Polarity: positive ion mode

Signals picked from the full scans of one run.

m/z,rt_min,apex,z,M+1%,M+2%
369.380,6.67,2.3e4,1,25,-
510.355,6.68,3.3e4,1,22,3
368.352,6.69,4.6e4,-,-,-
371.275,6.70,5.4e4,1,17,-
327.252,6.71,6.8e5,1,13,1
283.223,6.71,1.8e5,1,13,1
349.295,6.71,2.5e4,-,-,-
305.269,6.72,4.2e4,1,14,5
360.361,6.87,3.0e4,1,22,3
428.373,6.89,6.2e5,1,21,4
428.584,6.89,3.1e4,1,6,-
524.369,6.91,6.7e4,1,22,4
454.391,6.94,2.1e5,1,23,3
214.920,7.01,8.3e5,1,4,-
84.960,7.01,6.6e5,-,-,-
344.879,7.01,1.4e5,-,-,-
218.913,7.01,3.4e4,-,-,-
298.045,7.01,2.4e4,-,-,-
425.215,7.02,1.3e5,1,17,-
480.404,7.02,3.7e4,-,-,-
482.326,7.03,9.2e5,1,18,2
504.307,7.03,9.6e4,1,20,-
482.546,7.03,4.1e4,1,4,-
341.306,7.03,4.0e4,1,19,-
260.641,7.03,3.7e4,2,30,-
520.271,7.03,3.5e4,1,20,-
464.314,7.04,5.2e4,1,20,3
546.353,7.05,6.0e5,1,20,3
562.326,7.05,2.6e4,1,29,11
546.593,7.05,2.3e4,-,-,-
487.280,7.05,2.1e4,-,-,-
524.372,7.06,2.5e6,1,21,2
281.662,7.06,1.2e5,2,25,-
524.602,7.06,1.0e5,1,16,-
608.324,7.06,4.6e4,1,28,6
524.785,7.06,3.7e4,1,7,-
104.107,7.06,1.0e5,1,4,-
508.340,7.13,2.3e4,1,22,4
425.266,7.15,5.7e4,1,22,-
413.221,7.15,3.6e4,1,21,6
311.258,7.15,2.6e4,1,19,-
237.222,7.15,2.0e4,1,15,-
550.388,7.15,7.9e4,1,23,4
329.269,7.15,2.1e4,1,18,-
341.178,7.21,2.6e4,1,17,-
303.231,7.21,5.0e4,1,17,-
735.416,7.22,5.2e4,1,36,8
466.328,7.23,6.8e5,1,19,-
468.344,7.23,9.4e4,1,18,3
488.310,7.23,5.1e4,1,22,-
466.549,7.23,3.6e4,-,-,-
508.375,7.25,3.3e4,1,22,-
510.391,7.26,6.4e4,1,23,4
485.112,7.27,2.6e4,1,34,24
456.404,7.28,1.1e5,1,23,3
279.233,7.29,3.7e4,1,15,-
482.420,7.30,8.4e4,1,25,4
492.345,7.31,3.3e4,-,-,-
377.265,7.33,4.7e4,1,18,-
263.237,7.33,3.9e4,1,15,-
439.236,7.33,3.6e4,1,22,4
337.274,7.33,3.5e4,1,23,-
197.120,7.33,2.9e4,2,23,-
367.194,7.46,7.3e4,1,17,-
373.210,7.46,2.3e4,1,21,-
329.249,7.47,2.0e5,1,18,2
385.167,7.47,2.9e4,1,22,35
214.920,7.51,7.9e5,-,-,-
84.960,7.51,5.9e5,-,-,-
623.314,7.54,2.2e4,1,26,-
352.177,7.54,3.2e4,1,20,38
311.152,7.54,3.0e4,1,19,36
219.210,7.54,2.3e4,1,17,-
237.222,7.55,8.6e4,1,14,-
735.398,7.56,8.2e5,1,36,12
741.404,7.56,4.6e4,-,-,-
368.199,7.56,3.0e4,2,39,-
735.670,7.56,2.7e4,-,-,-
719.426,7.56,3.9e6,1,64,15
714.468,7.56,8.2e5,1,41,7
473.193,7.56,6.3e5,1,19,3
742.501,7.56,5.5e5,1,35,6
719.696,7.56,3.1e5,1,25,5
307.131,7.56,1.7e5,1,13,-
719.801,7.56,1.3e5,-,-,-
719.910,7.56,1.1e5,1,32,-
720.042,7.56,7.7e4,1,56,-
714.737,7.56,3.9e4,1,11,-
455.181,7.56,3.4e4,1,20,4
473.416,7.56,2.8e4,-,-,-
721.186,7.56,2.2e4,-,-,-
717.409,7.58,4.5e5,1,35,-
259.170,7.58,2.3e4,1,16,-
305.248,7.59,8.5e5,1,17,1
703.573,7.59,2.3e5,1,32,9
343.196,7.59,1.1e5,1,16,2
361.166,7.59,1.0e5,1,18,33
287.239,7.59,8.8e4,1,16,2
349.211,7.59,5.7e4,1,16,2
733.380,7.59,3.0e4,1,40,-
269.227,7.59,2.6e4,-,-,-
484.436,7.59,2.2e4,1,26,-
270.279,7.60,3.1e4,1,18,-
510.452,7.60,2.4e4,1,27,5
313.275,7.62,7.8e4,1,17,2
282.281,7.62,2.9e4,1,18,-
331.264,7.66,1.1e5,1,19,2
368.426,7.66,8.1e4,1,22,3
376.320,7.67,4.3e4,1,20,-
725.554,7.69,4.2e5,1,32,7
245.227,7.69,5.1e4,1,17,-
854.563,7.69,2.4e4,1,48,14
263.237,7.69,2.2e5,1,16,-
337.169,7.69,1.4e5,1,17,34
804.549,7.69,1.0e5,1,38,-
780.550,7.69,6.9e4,1,35,-
808.580,7.69,6.5e4,1,36,-
778.534,7.69,6.1e4,1,38,-
752.521,7.69,4.9e4,1,36,30
319.196,7.69,2.6e4,1,16,-
339.291,7.72,5.8e4,1,20,-
357.300,7.72,3.1e4,1,22,-
265.253,7.72,2.1e4,-,-,-
313.276,7.74,1.7e5,1,16,2
198.185,7.74,6.2e4,-,-,-
282.222,7.79,1.6e5,1,17,-
413.324,7.82,2.1e4,1,24,-
339.291,7.82,1.2e5,1,17,-
441.252,7.82,2.2e4,1,23,-
357.300,7.83,7.4e4,-,-,-
379.283,7.83,5.9e4,1,19,2
265.253,7.83,4.9e4,1,16,-
307.263,7.85,4.1e4,1,17,-
363.182,7.85,2.4e4,1,21,36
512.502,7.86,2.3e4,1,32,7
539.348,7.88,4.6e4,1,24,7
559.130,7.88,2.1e4,1,44,33
90.508,7.89,3.4e4,-,-,-
279.092,7.89,2.3e4,-,-,-
139.989,7.90,1.2e5,-,-,-
141.984,7.92,4.3e4,-,-,-
565.365,7.93,6.2e4,1,26,7
494.359,7.98,4.4e4,1,22,-
125.987,8.01,2.7e4,-,-,-
488.357,8.01,3.6e4,-,-,-
730.537,8.01,2.5e4,-,-,-
333.280,8.01,2.3e4,1,20,-
675.542,8.02,1.0e5,1,33,6
760.582,8.02,8.7e4,1,34,-
786.599,8.02,4.4e4,1,36,-
758.566,8.02,3.7e4,1,29,-
520.377,8.02,2.9e4,1,24,-
406.328,8.03,1.5e5,1,20,2
338.342,8.03,8.7e4,1,19,2
279.092,8.03,2.4e4,1,17,-
395.220,8.09,3.6e4,1,21,36
701.558,8.10,5.6e4,1,40,-
725.554,8.14,7.9e5,1,34,8
782.565,8.14,6.0e5,1,34,10
804.549,8.14,4.3e5,1,37,-
828.550,8.14,2.7e5,1,39,-
723.539,8.14,2.6e5,1,37,-
806.564,8.14,1.6e5,1,27,-
697.525,8.14,1.3e5,1,33,5
752.521,8.14,1.1e5,1,32,-
810.596,8.14,1.0e5,1,29,-
854.566,8.14,5.1e4,1,41,-
754.532,8.14,4.4e4,1,28,-
835.663,8.14,3.7e4,1,41,13
581.367,8.14,3.1e4,1,28,-
808.582,8.15,2.9e5,1,34,-
778.534,8.15,2.1e5,1,38,-
780.551,8.15,2.0e5,1,32,-
832.580,8.15,1.8e5,1,33,16
830.563,8.15,1.4e5,1,31,-
756.551,8.15,8.6e4,1,33,-
449.287,8.15,4.2e4,1,22,-
537.339,8.15,3.9e4,-,-,-
725.830,8.15,3.3e4,1,7,-
766.565,8.15,3.2e4,1,32,95
812.557,8.15,2.1e4,1,38,-
625.391,8.15,2.1e4,1,29,8
493.312,8.15,4.7e4,1,23,-
310.311,8.21,1.8e5,1,17,2
196.171,8.22,2.1e5,1,11,-
284.295,8.23,3.6e4,1,19,-
473.300,8.23,5.7e4,1,20,3
451.317,8.23,2.7e4,1,22,5
336.326,8.29,2.8e4,1,22,-
708.508,8.46,4.0e4,1,41,9
663.452,8.47,4.1e4,-,-,-
688.534,8.48,2.5e4,1,37,8
644.508,8.50,3.1e4,1,32,7
561.412,8.52,4.1e4,1,28,5
605.436,8.52,3.2e4,1,32,-
600.482,8.52,3.0e4,1,33,6
517.386,8.52,3.1e4,1,28,6
556.456,8.52,2.6e4,1,29,6
413.266,8.59,5.4e5,1,20,2
413.474,8.59,2.4e4,1,4,-
